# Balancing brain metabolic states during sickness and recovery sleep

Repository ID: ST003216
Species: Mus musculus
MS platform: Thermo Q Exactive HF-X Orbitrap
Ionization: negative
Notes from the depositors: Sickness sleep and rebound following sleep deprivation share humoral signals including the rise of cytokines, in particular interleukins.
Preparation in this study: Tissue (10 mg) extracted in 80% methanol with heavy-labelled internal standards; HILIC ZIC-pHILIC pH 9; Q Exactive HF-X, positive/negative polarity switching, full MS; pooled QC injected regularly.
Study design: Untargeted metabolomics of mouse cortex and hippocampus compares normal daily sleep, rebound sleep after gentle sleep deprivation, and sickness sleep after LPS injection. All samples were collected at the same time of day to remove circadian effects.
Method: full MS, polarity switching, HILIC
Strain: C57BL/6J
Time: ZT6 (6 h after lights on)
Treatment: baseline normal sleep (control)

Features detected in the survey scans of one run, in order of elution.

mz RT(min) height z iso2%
165.0192 13.74 4.2e5 - -
654.7549 13.74 2.5e5 - -
822.7990 13.74 2.3e5 - -
297.8750 13.74 2.3e5 - -
260.8735 13.74 2.2e5 - -
436.8374 13.74 1.5e5 - -
766.7846 13.74 1.4e5 - -
65.6481 13.74 1.4e5 - -
169.0658 13.74 1.4e5 - -
174.9378 13.76 1.2e6 - -
133.0869 13.76 2.5e5 - -
574.7885 13.76 1.8e5 - -
592.7990 13.76 1.5e5 - -
103.0399 13.78 2.3e5 - -
89.0243 13.80 1.2e6 - -
178.9151 13.80 2.1e5 - -
219.1753 13.81 3.5e6 - -
87.0450 13.81 3.3e6 - -
318.8675 13.81 1.7e5 - -
961.7535 13.81 1.5e5 - -
73.0294 13.83 2.1e6 - -
870.6955 13.83 2.1e5 - -
138.0195 13.85 3.8e6 - -
143.1076 13.85 3.6e6 - -
494.8220 13.85 2.1e6 - -
96.9695 13.85 1.6e6 - -
670.7867 13.85 1.4e6 - -
516.8037 13.85 3.8e5 - -
79.7154 13.85 3.4e5 - -
774.8005 13.85 2.6e5 - -
79.7162 13.85 2.5e5 - -
846.7499 13.85 2.3e5 - -
80.9651 13.85 2.0e5 - -
257.8921 13.85 1.8e5 - -
340.8397 13.85 1.7e5 - -
950.7648 13.85 1.6e5 - -
176.9606 13.87 2.2e6 - -
174.9748 13.87 1.3e6 - -
174.9694 13.87 3.5e5 - -
862.7826 13.87 3.1e5 - -
785.7909 13.87 2.3e5 - -
496.8012 13.87 2.1e5 - -
169.1232 13.87 1.3e5 - -
183.1124 13.89 1.6e6 - -
174.9525 13.89 1.5e6 - -
174.9609 13.89 1.3e6 - -
174.9519 13.89 1.2e6 - -
686.8180 13.89 1.6e5 - -
78.9569 13.89 1.4e5 - -
873.7726 13.89 1.4e5 - -
171.1390 13.91 1.8e6 - -
143.1076 13.93 3.3e6 - -
174.9758 13.93 1.1e6 - -
93.0012 13.93 8.5e5 - -
182.1090 13.93 1.3e5 - -
138.0933 13.94 2.6e5 - -
535.0405 13.94 1.8e5 - -
183.1125 13.96 2.1e6 - -
84.0090 13.96 1.9e6 - -
711.0054 13.96 3.1e5 - -
970.8728 13.96 1.5e5 - -
219.1753 14.00 3.1e6 - -
174.9379 14.00 1.2e6 - -
156.9301 14.00 3.7e5 - -
350.8675 14.00 2.6e5 - -
96.9695 14.02 1.7e6 - -
166.9935 14.02 9.7e5 - -
174.9434 14.02 2.9e5 - -
105.9358 14.02 1.8e5 - -
882.8918 14.02 1.2e5 - -
84.0090 14.04 1.8e6 - -
174.9742 14.04 1.0e6 - -
80.9651 14.04 2.1e5 - -
143.1076 14.08 3.1e6 - -
174.9752 14.08 1.2e6 - -
350.9745 14.09 2.7e5 - -
87.0450 14.15 3.4e6 - -
84.0090 14.15 1.5e6 - -
448.8973 14.15 1.5e5 - -
790.8318 14.17 6.5e5 - -
75.0086 14.19 2.4e5 - -
351.3108 14.19 1.7e5 - -
73.0294 14.21 1.9e6 - -
96.9695 14.21 1.6e6 - -
93.0012 14.21 8.4e5 - -
174.9365 14.21 7.4e5 - -
125.0970 14.21 1.6e5 - -
174.9748 14.23 1.2e6 - -
89.0243 14.23 1.1e6 - -
185.1545 14.23 5.0e5 - -
728.7972 14.23 1.4e5 - -
358.9063 14.24 7.9e5 - -
174.9636 14.24 5.1e5 - -
564.8404 14.24 2.2e5 - -
814.7785 14.24 1.3e5 - -
94.9902 14.26 3.7e6 - -
219.1753 14.26 3.1e6 - -
174.9388 14.26 9.5e5 - -
152.0352 14.26 6.9e5 - -
350.9404 14.26 1.3e5 - -
93.0012 14.28 9.5e5 - -
550.8303 14.28 8.1e5 - -
714.8222 14.28 2.9e5 - -
76.9700 14.28 2.7e5 - -
131.0712 14.28 1.3e5 - -
129.0920 14.30 2.4e6 - -
174.9373 14.30 1.3e6 - -
174.9528 14.30 1.2e6 - -
166.9936 14.30 1.1e6 - -
156.9300 14.30 4.2e5 - -
802.8046 14.30 2.8e5 - -
84.0090 14.32 1.7e6 - -
94.0378 14.32 3.3e5 - -
80.9650 14.32 1.9e5 - -
174.9688 14.34 2.3e5 - -
176.9606 14.36 2.2e6 - -
174.9747 14.36 1.2e6 - -
174.9492 14.38 4.5e5 - -
156.9504 14.39 3.8e5 - -
87.0451 14.41 3.1e6 - -
174.9610 14.41 1.4e6 - -
174.9382 14.41 1.3e6 - -
174.9763 14.41 7.8e5 - -
350.8662 14.41 2.9e5 - -
626.8397 14.41 2.8e5 - -
174.9984 14.41 2.0e5 - -
96.9695 14.43 1.5e6 - -
890.7868 14.43 3.3e5 - -
80.9650 14.43 2.0e5 - -
211.1338 14.43 1.3e5 - -
73.0294 14.45 2.3e6 - -
113.0607 14.45 2.4e5 - -
156.9342 14.45 1.3e5 - -
174.9368 14.47 8.9e5 - -
158.9252 14.47 5.7e5 - -
350.9091 14.47 4.3e5 - -
238.8916 14.49 3.9e6 - -
93.0012 14.49 9.2e5 - -
350.9738 14.49 2.5e5 - -
219.1752 14.51 2.9e6 - -
174.9377 14.54 1.1e6 - -
94.9902 14.56 3.0e6 - -
212.9124 14.56 2.2e5 - -
80.9650 14.60 1.9e5 - -
714.8222 14.64 1.7e5 - -
219.1752 14.66 3.1e6 - -
96.9695 14.66 1.6e6 - -
84.0090 14.66 1.6e6 - -
106.0409 14.66 1.8e5 - -
174.2846 14.66 1.8e5 - -
94.9902 14.68 3.1e6 - -
350.9090 14.68 4.4e5 - -
73.0294 14.69 2.0e6 - -
350.9083 14.69 4.3e5 - -
161.0454 14.69 2.0e5 - -
219.1753 14.71 3.3e6 - -
174.9758 14.73 1.1e6 - -
156.9508 14.73 3.2e5 - -
174.9658 14.73 2.4e5 - -
129.0920 14.75 2.5e6 - -
84.0090 14.75 1.8e6 - -
238.8916 14.79 3.5e6 - -
122.0327 14.79 4.1e5 - -
265.1478 14.79 2.2e5 - -
138.0195 14.81 3.8e6 - -
174.9745 14.81 1.1e6 - -
166.9935 14.81 1.1e6 - -
174.9369 14.81 1.1e6 - -
801.8222 14.81 4.2e5 - -
80.9650 14.81 1.9e5 - -
174.9437 14.83 3.0e5 - -
155.1077 14.83 2.1e5 - -
174.9381 14.86 1.1e6 - -
87.0450 14.88 3.4e6 - -
238.8916 14.88 3.0e6 - -
93.0012 14.88 9.7e5 - -
174.9983 14.88 1.8e5 - -
174.9697 14.90 2.5e5 - -
727.7967 14.90 2.5e5 - -
143.1076 14.92 3.4e6 - -
96.9695 14.94 1.5e6 - -
174.9610 14.94 1.4e6 - -
101.0243 14.94 5.6e5 - -
174.9635 14.94 4.1e5 - -
156.9498 14.94 4.1e5 - -
902.7582 14.94 3.6e5 - -
80.9651 14.94 2.0e5 - -
441.1116 14.96 1.6e5 - -
73.0294 14.98 2.1e6 - -
156.9306 14.98 3.4e5 - -
879.8162 14.98 1.4e5 - -
141.0920 14.99 1.9e5 - -
173.9488 14.99 1.4e5 - -
174.9600 15.01 1.3e6 - -
350.9305 15.01 4.0e5 - -
86.0247 15.01 1.8e5 - -
96.9695 15.03 1.4e6 - -
174.9750 15.03 1.2e6 - -
350.9719 15.03 2.5e5 - -
166.9936 15.05 1.1e6 - -
